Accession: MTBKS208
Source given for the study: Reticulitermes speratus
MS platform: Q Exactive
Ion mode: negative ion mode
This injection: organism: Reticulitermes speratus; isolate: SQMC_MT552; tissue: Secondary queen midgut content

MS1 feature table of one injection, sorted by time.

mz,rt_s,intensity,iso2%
916.568,2207,1.5e5,18
962.563,2207,3.8e4,-
849.597,2207,3.7e4,-
726.544,2216,1.3e6,-
752.560,2216,5.1e5,12
744.555,2216,4.2e5,12
794.531,2216,1.5e5,-
810.504,2216,1.1e5,-
820.547,2216,4.8e4,-
878.492,2216,4.8e4,-
836.521,2216,4.3e4,-
699.581,2228,9.2e4,-
600.512,2228,7.5e4,22
728.560,2230,1.1e6,13
610.541,2230,2.4e5,9
796.547,2230,1.1e5,-
744.554,2235,4.2e6,12
341.049,2235,4.0e5,-
880.529,2235,4.7e4,-
812.543,2237,4.2e5,14
828.516,2237,3.0e5,21
874.511,2237,1.3e5,-
896.503,2237,9.2e4,-
802.515,2237,4.4e4,-
912.476,2237,4.2e4,-
889.484,2237,4.2e4,-
844.479,2237,3.8e4,-
842.524,2237,3.8e4,-
942.497,2237,3.8e4,-
818.486,2237,3.7e4,-
807.551,2237,3.5e4,-
770.570,2239,4.8e4,-
707.527,2253,9.8e4,-
248.960,2255,5.7e4,-
612.557,2259,3.6e4,-
609.557,2264,2.2e5,7
599.529,2264,6.3e4,28
654.568,2264,5.9e4,-
462.880,2264,4.6e4,-
758.570,2266,1.4e5,13
